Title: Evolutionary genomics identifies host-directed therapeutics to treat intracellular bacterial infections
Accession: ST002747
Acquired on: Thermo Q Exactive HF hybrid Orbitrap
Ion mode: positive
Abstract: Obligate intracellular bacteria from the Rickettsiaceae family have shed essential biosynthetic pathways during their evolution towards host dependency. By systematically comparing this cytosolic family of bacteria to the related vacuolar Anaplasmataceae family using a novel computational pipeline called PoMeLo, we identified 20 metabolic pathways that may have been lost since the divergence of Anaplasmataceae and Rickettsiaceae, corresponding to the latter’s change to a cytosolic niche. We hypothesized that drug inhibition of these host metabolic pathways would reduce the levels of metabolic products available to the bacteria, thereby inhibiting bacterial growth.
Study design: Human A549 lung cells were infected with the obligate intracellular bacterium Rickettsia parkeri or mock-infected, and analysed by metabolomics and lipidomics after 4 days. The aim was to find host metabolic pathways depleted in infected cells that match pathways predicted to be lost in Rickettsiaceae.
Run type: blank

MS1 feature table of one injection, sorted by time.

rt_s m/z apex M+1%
310 795.4397 4.6e5 40
310 665.5909 1.1e5 -
310 537.1665 9.1e4 57
310 684.4357 2.2e5 31
310 232.0920 1.8e5 -
310 794.4184 1.0e5 -
310 788.3367 9.4e4 -
310 823.4703 1.2e5 -
310 699.4743 1.1e5 -
310 761.2018 7.3e4 -
311 851.5017 4.3e5 -
311 571.4612 1.1e5 -
311 775.3822 1.1e5 -
311 243.9417 9.9e4 -
311 608.5254 7.5e4 -
311 769.4232 4.0e5 40
311 690.5067 2.5e5 32
311 332.2904 2.1e5 -
311 329.1571 1.0e5 -
311 810.4477 1.0e5 -
311 335.1252 9.2e4 -
312 353.1570 4.2e5 26
312 780.5495 1.7e5 -
312 225.2093 1.6e5 -
312 781.4236 1.3e5 41
312 337.2350 1.0e5 -
312 734.3115 8.4e4 -
312 393.2975 8.1e4 -
312 364.2844 7.9e4 -
312 774.3787 2.7e5 -
312 924.2704 2.6e5 88
312 301.7907 1.6e5 -
312 966.2976 1.5e5 92
312 965.2967 1.5e5 -
312 285.1308 1.4e5 -
312 382.4045 9.4e4 -
312 665.3400 9.2e4 -
312 951.2809 8.8e4 69
312 414.2673 8.4e4 -
312 626.5350 2.6e5 49
312 584.5250 1.4e5 -
312 797.4536 1.2e5 -
312 716.3004 1.2e5 31
312 440.4098 1.1e5 -
312 746.3475 8.9e4 -
312 746.5657 7.3e4 42
312 443.3344 7.3e4 -
312 524.3066 7.0e4 -
313 621.5801 2.1e5 52
313 239.2249 1.7e5 -
313 741.3921 1.4e5 29
313 309.1308 9.7e4 -
313 397.1833 2.9e5 -
313 740.5207 1.6e5 43
313 441.2976 1.3e5 -
313 686.5538 1.3e5 -
314 631.4971 2.6e5 48
314 531.4861 2.3e5 39
314 718.3161 2.1e5 35
314 462.3919 2.1e5 31
314 608.4210 1.9e5 34
314 652.4496 1.6e5 -
314 785.4179 1.2e5 -
314 457.4365 1.1e5 -
314 629.3728 1.0e5 -
314 790.3747 1.0e5 -
314 713.3602 7.7e4 -
314 644.4928 1.9e5 -
314 611.5442 1.2e5 -
314 665.4435 9.5e4 -
314 640.5875 3.7e5 47
314 685.5509 2.7e5 -
314 607.3913 2.2e5 -
314 744.3317 1.5e5 -
314 538.5562 1.3e5 -
314 557.4458 7.3e4 -
315 567.5575 2.8e5 -
315 739.3766 2.7e5 -
315 639.5756 1.3e5 -
315 659.5278 1.2e5 -
315 1080.3534 8.7e4 -
315 343.2624 7.5e4 -
315 459.3538 3.4e5 -
315 368.2282 2.2e5 -
315 658.5101 1.4e5 -
315 613.5598 1.4e5 -
316 834.5553 4.1e5 -
316 597.6124 2.5e5 -
317 664.5874 3.5e5 -
317 344.2278 3.1e5 -
317 393.2313 3.8e5 -
317 1180.8749 4.6e5 -
319 746.5692 4.2e5 -
320 236.1678 2.6e5 -
320 911.5708 4.1e5 -
320 596.6094 3.1e5 -
320 324.2016 3.0e5 -
320 350.2540 3.0e5 -
320 781.6441 2.6e5 -
321 459.3542 3.0e5 -
